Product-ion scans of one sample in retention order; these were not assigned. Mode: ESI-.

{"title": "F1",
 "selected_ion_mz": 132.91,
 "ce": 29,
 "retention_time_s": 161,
 "MZ": [114.93, 132.88],
 "abundance": [38, 1000]}

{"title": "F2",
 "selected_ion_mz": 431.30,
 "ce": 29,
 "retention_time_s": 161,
 "MZ": [142.92, 158.80, 160.79, 178.94, 220.99, 262.94, 268.96, 270.11, 323.06],
 "abundance": [30, 25, 287, 28, 51, 26, 1000, 121, 82]}

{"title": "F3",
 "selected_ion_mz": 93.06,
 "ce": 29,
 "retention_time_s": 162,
 "MZ": [73.07, 92.82],
 "abundance": [2, 1000]}

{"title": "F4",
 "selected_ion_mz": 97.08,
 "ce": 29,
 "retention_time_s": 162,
 "MZ": [52.67, 96.73],
 "abundance": [23, 1000]}

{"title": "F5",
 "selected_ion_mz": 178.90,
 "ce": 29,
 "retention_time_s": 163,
 "MZ": [88.60, 106.43, 112.77, 118.86, 130.79, 134.68, 142.80, 158.91, 160.40, 161.02],
 "abundance": [326, 86, 72, 313, 146, 491, 441, 105, 119, 1000]}

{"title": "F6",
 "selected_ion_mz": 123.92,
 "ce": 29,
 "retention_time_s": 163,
 "MZ": [59.82, 61.70, 79.21, 79.83, 92.94, 103.92, 104.98, 123.84],
 "abundance": [29, 1000, 161, 544, 31, 21, 66, 279]}

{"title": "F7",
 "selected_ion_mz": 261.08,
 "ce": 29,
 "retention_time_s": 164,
 "MZ": [124.98, 125.96, 169.02, 186.96, 187.94],
 "abundance": [391, 43, 95, 1000, 79]}

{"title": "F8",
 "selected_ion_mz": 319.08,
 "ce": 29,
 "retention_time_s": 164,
 "MZ": [122.76, 137.91, 181.89, 182.94, 184.05, 247.07, 257.08, 275.02, 301.01],
 "abundance": [32, 1000, 376, 92, 802, 21, 59, 84, 74]}

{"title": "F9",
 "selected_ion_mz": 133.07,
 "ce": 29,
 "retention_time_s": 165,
 "MZ": [88.97, 114.81, 132.95],
 "abundance": [7, 45, 1000]}

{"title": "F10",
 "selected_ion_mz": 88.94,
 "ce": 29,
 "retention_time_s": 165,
 "MZ": [87.78, 88.77],
 "abundance": [190, 1000]}

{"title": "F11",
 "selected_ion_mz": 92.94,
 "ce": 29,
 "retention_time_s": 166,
 "MZ": [61.09, 61.91, 92.78],
 "abundance": [1, 1, 1000]}

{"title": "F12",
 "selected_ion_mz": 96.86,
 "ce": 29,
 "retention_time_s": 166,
 "MZ": [52.77, 96.74],
 "abundance": [24, 1000]}

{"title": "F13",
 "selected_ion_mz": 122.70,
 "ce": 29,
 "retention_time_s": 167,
 "MZ": [59.01, 59.90, 77.77, 90.70, 92.86, 102.92, 103.98, 104.98, 122.86],
 "abundance": [18, 70, 41, 21, 12, 15, 27, 44, 1000]}

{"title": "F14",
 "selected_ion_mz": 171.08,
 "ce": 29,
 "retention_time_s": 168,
 "MZ": [124.82, 125.86, 127.00, 127.83, 152.07, 152.96, 153.93, 156.85, 171.00],
 "abundance": [41, 9, 91, 8, 23, 156, 121, 7, 1000]}

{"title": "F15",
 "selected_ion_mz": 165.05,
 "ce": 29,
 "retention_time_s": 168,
 "MZ": [73.72, 92.93, 101.85, 120.92, 132.90, 135.93, 136.91, 146.99, 148.96, 164.90],
 "abundance": [184, 250, 243, 326, 361, 300, 831, 1000, 634, 323]}

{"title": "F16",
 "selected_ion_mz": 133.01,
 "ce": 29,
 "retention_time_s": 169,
 "MZ": [88.89, 114.82, 132.95],
 "abundance": [6, 47, 1000]}

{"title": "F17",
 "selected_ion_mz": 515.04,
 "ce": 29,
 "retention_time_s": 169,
 "MZ": [309.06, 471.30],
 "abundance": [30, 1000]}

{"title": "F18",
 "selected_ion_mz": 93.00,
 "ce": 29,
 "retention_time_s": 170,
 "MZ": [59.98, 61.92, 74.88, 92.82],
 "abundance": [2, 3, 1, 1000]}

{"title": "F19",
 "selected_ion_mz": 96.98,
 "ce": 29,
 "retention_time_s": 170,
 "MZ": [52.70, 96.68],
 "abundance": [26, 1000]}

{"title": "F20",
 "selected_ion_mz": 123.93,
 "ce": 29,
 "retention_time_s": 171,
 "MZ": [59.83, 61.75, 79.60, 104.86, 123.96],
 "abundance": [45, 1000, 677, 69, 343]}

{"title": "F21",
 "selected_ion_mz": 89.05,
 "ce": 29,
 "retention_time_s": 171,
 "MZ": [70.92, 75.88, 76.90, 88.67],
 "abundance": [1, 1, 1, 1000]}

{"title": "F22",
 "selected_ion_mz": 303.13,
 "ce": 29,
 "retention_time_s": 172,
 "MZ": [121.86, 123.91, 135.91, 136.92, 167.89, 169.04, 179.82, 259.12, 260.13],
 "abundance": [21, 156, 422, 22, 1000, 57, 133, 137, 22]}

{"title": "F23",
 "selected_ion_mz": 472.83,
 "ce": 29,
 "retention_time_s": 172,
 "MZ": [248.99, 357.28, 378.33, 427.81, 429.06, 441.21, 453.59, 454.44, 455.28, 472.89],
 "abundance": [305, 933, 348, 309, 774, 616, 939, 1000, 657, 372]}

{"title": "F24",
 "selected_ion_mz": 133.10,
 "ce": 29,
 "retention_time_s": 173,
 "MZ": [114.74, 132.84],
 "abundance": [43, 1000]}

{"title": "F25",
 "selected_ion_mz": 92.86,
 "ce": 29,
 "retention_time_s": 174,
 "MZ": [72.94, 73.89, 92.72],
 "abundance": [7, 4, 1000]}

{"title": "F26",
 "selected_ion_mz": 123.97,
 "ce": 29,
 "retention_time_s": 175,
 "MZ": [59.87, 61.75, 78.43, 79.60, 91.94, 92.83, 104.03, 104.84, 105.91, 123.87],
 "abundance": [29, 1000, 21, 732, 32, 23, 40, 71, 29, 381]}

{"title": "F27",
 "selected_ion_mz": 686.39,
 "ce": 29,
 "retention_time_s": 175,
 "MZ": [610.49, 654.38, 655.34],
 "abundance": [57, 1000, 278]}

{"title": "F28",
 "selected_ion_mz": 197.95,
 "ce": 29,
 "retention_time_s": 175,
 "MZ": [180.89, 181.98, 197.86],
 "abundance": [1000, 21, 20]}

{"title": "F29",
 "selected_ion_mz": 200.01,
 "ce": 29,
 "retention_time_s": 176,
 "MZ": [71.76, 181.89, 182.84, 183.94, 199.96],
 "abundance": [28, 345, 1000, 40, 26]}

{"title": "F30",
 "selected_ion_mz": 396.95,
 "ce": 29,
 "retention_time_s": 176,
 "MZ": [198.01],
 "abundance": [1000]}

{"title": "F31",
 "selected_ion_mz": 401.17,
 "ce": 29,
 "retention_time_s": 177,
 "MZ": [130.91, 148.99, 160.99, 191.02, 197.92, 198.93, 199.89, 200.92, 269.03, 293.10],
 "abundance": [41, 52, 93, 33, 257, 291, 1000, 269, 674, 77]}

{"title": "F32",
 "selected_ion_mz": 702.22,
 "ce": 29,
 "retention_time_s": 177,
 "MZ": [487.28, 519.38, 608.52, 626.47, 627.46, 640.33, 658.30, 670.40, 671.34, 684.29],
 "abundance": [279, 434, 55, 752, 70, 52, 60, 1000, 114, 376]}

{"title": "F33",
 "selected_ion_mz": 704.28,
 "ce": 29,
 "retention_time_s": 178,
 "MZ": [487.41, 488.31, 519.34, 520.24, 626.31, 627.30, 670.28, 671.31, 672.29, 685.41],
 "abundance": [215, 231, 270, 298, 360, 745, 547, 1000, 236, 365]}

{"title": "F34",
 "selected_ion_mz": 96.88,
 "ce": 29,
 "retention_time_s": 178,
 "MZ": [52.76, 96.65],
 "abundance": [35, 1000]}

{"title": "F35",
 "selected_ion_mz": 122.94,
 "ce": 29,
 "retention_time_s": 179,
 "MZ": [58.78, 59.81, 77.91, 90.94, 93.79, 103.96, 104.72, 122.89],
 "abundance": [57, 34, 32, 28, 23, 37, 20, 1000]}

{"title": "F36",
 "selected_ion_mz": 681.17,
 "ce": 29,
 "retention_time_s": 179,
 "MZ": [357.18, 519.10],
 "abundance": [83, 1000]}

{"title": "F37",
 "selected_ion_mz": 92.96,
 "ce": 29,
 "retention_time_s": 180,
 "MZ": [62.04, 92.79],
 "abundance": [1, 1000]}

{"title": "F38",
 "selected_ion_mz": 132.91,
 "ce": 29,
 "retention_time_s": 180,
 "MZ": [114.75, 132.94],
 "abundance": [53, 1000]}

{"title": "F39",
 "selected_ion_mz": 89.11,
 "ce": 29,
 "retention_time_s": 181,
 "MZ": [87.78, 88.73],
 "abundance": [151, 1000]}

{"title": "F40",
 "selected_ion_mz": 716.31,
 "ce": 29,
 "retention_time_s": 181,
 "MZ": [608.34, 684.33, 685.44],
 "abundance": [25, 1000, 79]}

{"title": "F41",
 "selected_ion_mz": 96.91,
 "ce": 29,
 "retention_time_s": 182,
 "MZ": [52.79, 96.70],
 "abundance": [26, 1000]}

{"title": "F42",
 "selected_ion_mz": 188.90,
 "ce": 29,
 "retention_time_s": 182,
 "MZ": [144.72],
 "abundance": [1000]}

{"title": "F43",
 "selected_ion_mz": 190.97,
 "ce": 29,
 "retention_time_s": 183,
 "MZ": [144.87, 145.80, 146.71, 147.77],
 "abundance": [21, 105, 1000, 31]}

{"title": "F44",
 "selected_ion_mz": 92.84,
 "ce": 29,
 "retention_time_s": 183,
 "MZ": [72.90, 73.96, 92.75],
 "abundance": [4, 1, 1000]}

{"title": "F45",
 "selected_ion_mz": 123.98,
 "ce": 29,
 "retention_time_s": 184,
 "MZ": [59.84, 61.71, 79.67, 90.76, 91.74, 104.95, 123.86],
 "abundance": [32, 1000, 816, 21, 28, 117, 401]}

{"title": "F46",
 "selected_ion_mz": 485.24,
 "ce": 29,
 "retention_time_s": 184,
 "MZ": [160.87, 174.83, 188.98, 203.01, 220.99, 305.05, 306.26, 323.14, 467.24, 468.36],
 "abundance": [402, 79, 801, 259, 115, 1000, 118, 251, 310, 105]}

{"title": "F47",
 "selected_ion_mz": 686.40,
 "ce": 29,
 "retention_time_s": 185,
 "MZ": [609.48, 610.45, 654.34, 655.31],
 "abundance": [61, 46, 1000, 187]}

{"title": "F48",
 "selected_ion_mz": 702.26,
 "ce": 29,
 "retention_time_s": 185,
 "MZ": [487.36, 517.29, 519.26, 608.38, 626.37, 627.33, 658.46, 670.25, 671.39, 684.31],
 "abundance": [290, 35, 242, 34, 1000, 59, 38, 838, 89, 342]}

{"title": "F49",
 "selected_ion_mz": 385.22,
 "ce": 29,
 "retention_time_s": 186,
 "MZ": [112.76, 142.94, 152.86, 158.83, 161.00, 178.90, 205.09, 222.98],
 "abundance": [35, 29, 874, 44, 434, 53, 885, 1000]}

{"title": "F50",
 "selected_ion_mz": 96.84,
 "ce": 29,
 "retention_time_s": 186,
 "MZ": [52.72, 96.68],
 "abundance": [22, 1000]}

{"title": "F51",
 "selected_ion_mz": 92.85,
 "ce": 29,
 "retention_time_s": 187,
 "MZ": [61.94, 71.93, 73.97, 92.70],
 "abundance": [3, 1, 1, 1000]}

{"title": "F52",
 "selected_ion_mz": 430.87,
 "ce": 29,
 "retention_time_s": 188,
 "MZ": [161.02, 163.02, 185.07, 215.14, 259.73, 266.94, 268.13, 359.32, 387.05, 413.21],
 "abundance": [44, 52, 64, 49, 26, 141, 79, 33, 1000, 96]}

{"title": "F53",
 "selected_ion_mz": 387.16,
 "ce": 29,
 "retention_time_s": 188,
 "MZ": [112.89, 118.72, 142.94, 158.92, 160.79, 178.78, 189.01, 206.94, 224.90, 369.22],
 "abundance": [63, 44, 114, 73, 1000, 515, 54, 518, 461, 43]}

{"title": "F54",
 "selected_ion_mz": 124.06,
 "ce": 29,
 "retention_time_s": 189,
 "MZ": [59.53, 61.63, 78.91, 79.63, 103.78, 104.75, 123.71],
 "abundance": [23, 1000, 121, 704, 37, 62, 319]}

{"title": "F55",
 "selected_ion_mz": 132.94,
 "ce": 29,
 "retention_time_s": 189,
 "MZ": [114.85, 132.88],
 "abundance": [51, 1000]}

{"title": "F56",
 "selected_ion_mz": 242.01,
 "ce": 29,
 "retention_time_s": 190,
 "MZ": [224.78],
 "abundance": [1000]}

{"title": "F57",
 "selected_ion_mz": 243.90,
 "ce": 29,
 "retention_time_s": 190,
 "MZ": [225.87, 226.91, 227.97],
 "abundance": [89, 1000, 40]}

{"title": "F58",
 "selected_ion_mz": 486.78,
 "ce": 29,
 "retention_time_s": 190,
 "MZ": [224.89, 226.87, 242.02, 243.02, 243.95],
 "abundance": [38, 39, 1000, 128, 798]}

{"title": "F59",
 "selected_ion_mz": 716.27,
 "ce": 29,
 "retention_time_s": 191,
 "MZ": [517.18, 518.26, 519.30, 640.35, 641.39, 666.19, 684.37, 685.34, 698.38, 699.46],
 "abundance": [82, 22, 34, 66, 29, 25, 1000, 337, 82, 25]}

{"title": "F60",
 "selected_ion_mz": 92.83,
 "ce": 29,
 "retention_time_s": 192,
 "MZ": [91.85, 92.83],
 "abundance": [108, 1000]}

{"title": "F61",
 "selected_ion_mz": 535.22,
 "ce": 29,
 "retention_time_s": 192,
 "MZ": [435.16, 503.26, 504.28, 517.24],
 "abundance": [26, 1000, 92, 66]}

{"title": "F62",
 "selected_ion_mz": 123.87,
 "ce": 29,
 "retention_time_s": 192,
 "MZ": [59.85, 61.72, 78.02, 79.15, 79.84, 90.78, 91.70, 104.97, 123.82],
 "abundance": [49, 1000, 36, 324, 508, 30, 33, 93, 496]}

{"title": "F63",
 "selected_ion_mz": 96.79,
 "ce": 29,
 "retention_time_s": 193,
 "MZ": [52.68, 96.72],
 "abundance": [22, 1000]}

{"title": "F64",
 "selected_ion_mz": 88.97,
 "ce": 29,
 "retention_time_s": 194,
 "MZ": [87.74, 88.82],
 "abundance": [182, 1000]}

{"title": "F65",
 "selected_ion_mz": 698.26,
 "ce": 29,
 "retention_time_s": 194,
 "MZ": [666.42, 667.40],
 "abundance": [1000, 216]}

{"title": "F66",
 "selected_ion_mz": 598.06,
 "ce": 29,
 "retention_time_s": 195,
 "MZ": [535.17, 536.16],
 "abundance": [1000, 32]}

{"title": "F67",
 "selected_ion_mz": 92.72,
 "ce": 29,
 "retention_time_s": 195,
 "MZ": [91.78, 92.72],
 "abundance": [112, 1000]}

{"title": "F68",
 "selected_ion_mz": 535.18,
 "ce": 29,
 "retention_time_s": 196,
 "MZ": [373.15, 435.38, 503.22, 504.22, 517.24],
 "abundance": [379, 26, 1000, 65, 61]}

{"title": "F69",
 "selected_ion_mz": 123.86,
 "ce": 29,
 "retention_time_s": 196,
 "MZ": [59.78, 61.72, 79.13, 79.76, 104.86, 123.86],
 "abundance": [42, 1000, 121, 549, 109, 445]}

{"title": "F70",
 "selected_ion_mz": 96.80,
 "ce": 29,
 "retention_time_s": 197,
 "MZ": [52.67, 96.67],
 "abundance": [33, 1000]}

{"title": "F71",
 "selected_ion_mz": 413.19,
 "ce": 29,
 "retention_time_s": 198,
 "MZ": [124.83, 130.81, 142.90, 148.85, 158.96, 160.36, 161.00, 178.80, 348.96, 395.38],
 "abundance": [57, 132, 412, 43, 30, 30, 501, 1000, 20, 29]}

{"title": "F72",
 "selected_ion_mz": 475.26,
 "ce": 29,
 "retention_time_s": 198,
 "MZ": [267.04, 295.17, 296.24, 447.28, 448.35],
 "abundance": [39, 1000, 162, 297, 67]}

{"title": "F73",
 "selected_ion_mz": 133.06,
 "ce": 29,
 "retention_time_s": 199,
 "MZ": [100.95, 114.84, 132.82],
 "abundance": [6, 62, 1000]}

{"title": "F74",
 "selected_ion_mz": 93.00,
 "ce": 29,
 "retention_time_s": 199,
 "MZ": [73.08, 73.99, 92.79],
 "abundance": [1, 1, 1000]}

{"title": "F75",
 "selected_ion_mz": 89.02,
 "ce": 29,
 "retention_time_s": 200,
 "MZ": [70.89, 88.68],
 "abundance": [1, 1000]}

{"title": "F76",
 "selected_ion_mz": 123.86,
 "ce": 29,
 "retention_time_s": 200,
 "MZ": [59.71, 61.76, 78.64, 79.70, 91.82, 104.96, 123.84],
 "abundance": [49, 1000, 81, 814, 21, 70, 398]}

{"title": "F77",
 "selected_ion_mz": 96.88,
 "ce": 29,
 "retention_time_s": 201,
 "MZ": [52.75, 96.69],
 "abundance": [24, 1000]}

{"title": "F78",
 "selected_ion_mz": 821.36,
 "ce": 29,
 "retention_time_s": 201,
 "MZ": [666.34, 698.28, 699.19, 789.36],
 "abundance": [35, 1000, 20, 31]}

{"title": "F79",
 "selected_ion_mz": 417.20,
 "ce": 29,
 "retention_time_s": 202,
 "MZ": [124.90, 172.84, 173.88, 186.98, 188.12, 247.11, 248.18, 261.13, 262.03, 399.17],
 "abundance": [113, 728, 77, 1000, 96, 925, 103, 899, 132, 45]}

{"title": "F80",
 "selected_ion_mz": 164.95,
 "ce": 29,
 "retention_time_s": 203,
 "MZ": [73.77, 100.87, 101.85, 120.88, 132.87, 135.79, 136.81, 146.91, 148.89, 164.99],
 "abundance": [183, 179, 169, 387, 427, 265, 951, 1000, 752, 369]}

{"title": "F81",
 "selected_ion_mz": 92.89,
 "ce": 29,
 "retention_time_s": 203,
 "MZ": [91.84, 92.75],
 "abundance": [121, 1000]}

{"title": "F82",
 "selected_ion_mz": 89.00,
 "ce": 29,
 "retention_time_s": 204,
 "MZ": [75.11, 75.96, 88.77],
 "abundance": [1, 1, 1000]}

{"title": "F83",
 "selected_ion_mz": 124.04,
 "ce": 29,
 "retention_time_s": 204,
 "MZ": [59.72, 61.78, 79.61, 80.76, 90.76, 92.91, 103.96, 104.88, 123.96],
 "abundance": [38, 1000, 820, 24, 37, 21, 37, 130, 552]}

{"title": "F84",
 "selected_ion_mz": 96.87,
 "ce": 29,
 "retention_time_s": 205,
 "MZ": [52.67, 96.58],
 "abundance": [27, 1000]}

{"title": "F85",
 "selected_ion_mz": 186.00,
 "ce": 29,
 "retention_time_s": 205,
 "MZ": [91.76, 92.82, 123.93, 125.07, 141.00, 146.94, 148.06, 165.79, 166.90, 167.97],
 "abundance": [250, 213, 379, 394, 249, 347, 545, 380, 1000, 506]}

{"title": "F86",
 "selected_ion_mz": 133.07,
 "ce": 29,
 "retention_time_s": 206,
 "MZ": [88.91, 114.91, 133.01],
 "abundance": [6, 58, 1000]}

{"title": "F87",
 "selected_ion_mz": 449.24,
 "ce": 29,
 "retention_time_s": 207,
 "MZ": [210.88, 239.06, 240.95, 242.10, 256.89, 257.93, 259.09],
 "abundance": [23, 194, 1000, 56, 705, 46, 36]}

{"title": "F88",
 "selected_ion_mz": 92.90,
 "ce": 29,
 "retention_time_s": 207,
 "MZ": [91.81, 92.80],
 "abundance": [161, 1000]}

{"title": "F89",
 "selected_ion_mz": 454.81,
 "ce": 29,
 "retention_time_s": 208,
 "MZ": [180.07, 233.21, 279.39, 323.17, 377.26, 395.41, 411.13, 413.32, 435.23, 437.46],
 "abundance": [95, 63, 93, 81, 61, 1000, 213, 216, 64, 125]}

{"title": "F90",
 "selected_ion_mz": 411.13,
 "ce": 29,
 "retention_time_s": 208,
 "MZ": [130.88, 143.00, 146.88, 148.92, 160.86, 189.12, 202.96, 220.78],
 "abundance": [36, 90, 24, 171, 624, 96, 47, 1000]}

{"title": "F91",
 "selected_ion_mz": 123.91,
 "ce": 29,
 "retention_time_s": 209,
 "MZ": [59.69, 61.60, 79.50, 90.50, 103.73, 104.91, 123.80],
 "abundance": [53, 1000, 874, 25, 34, 64, 581]}

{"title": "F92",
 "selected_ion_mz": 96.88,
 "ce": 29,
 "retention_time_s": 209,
 "MZ": [52.74, 96.73],
 "abundance": [30, 1000]}

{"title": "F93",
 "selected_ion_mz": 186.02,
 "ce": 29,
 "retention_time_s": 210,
 "MZ": [91.75, 92.86, 123.79, 125.00, 145.92, 146.93, 147.85, 165.80, 166.93, 167.83],
 "abundance": [294, 233, 457, 364, 240, 379, 483, 467, 1000, 643]}

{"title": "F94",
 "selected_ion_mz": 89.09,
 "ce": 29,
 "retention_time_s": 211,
 "MZ": [87.75, 88.78],
 "abundance": [149, 1000]}

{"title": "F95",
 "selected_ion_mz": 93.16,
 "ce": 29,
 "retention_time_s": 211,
 "MZ": [62.08, 73.87, 92.84],
 "abundance": [1, 3, 1000]}

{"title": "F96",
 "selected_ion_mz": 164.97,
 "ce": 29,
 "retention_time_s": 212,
 "MZ": [73.72, 74.76, 100.78, 120.73, 132.92, 135.94, 136.97, 146.86, 148.82, 164.96],
 "abundance": [278, 270, 283, 292, 474, 252, 983, 1000, 689, 568]}

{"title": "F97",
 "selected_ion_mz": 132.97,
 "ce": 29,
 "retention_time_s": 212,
 "MZ": [114.77, 132.96],
 "abundance": [70, 1000]}

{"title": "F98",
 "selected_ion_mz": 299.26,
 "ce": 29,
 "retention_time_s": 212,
 "MZ": [142.89, 149.00, 154.98, 165.06, 180.93, 182.91, 201.05, 219.03, 263.13, 281.05],
 "abundance": [334, 216, 153, 188, 293, 807, 1000, 398, 637, 435]}

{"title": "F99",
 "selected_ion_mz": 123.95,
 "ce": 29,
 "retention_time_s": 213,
 "MZ": [59.82, 61.75, 79.62, 90.56, 91.85, 92.73, 104.04, 104.92, 123.87],
 "abundance": [77, 1000, 758, 23, 35, 21, 23, 77, 619]}

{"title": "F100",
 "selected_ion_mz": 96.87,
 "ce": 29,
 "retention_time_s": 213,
 "MZ": [50.99, 52.00, 52.64, 96.66],
 "abundance": [1, 1, 24, 1000]}

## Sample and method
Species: Nicotiana tabacum
Preparation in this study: Lyophilized leaf (6 mg) extracted in methanol with recovery standards on a MicroLab STAR system; split for LC and GC. LC-MS on Thermo LTQ in positive and negative ion modes.
Material: leaf
Method: LC-MS negative ion mode, Thermo LTQ
Strain: White Burley
Project: M-CMV infected Nicotiana tabacum
Accession: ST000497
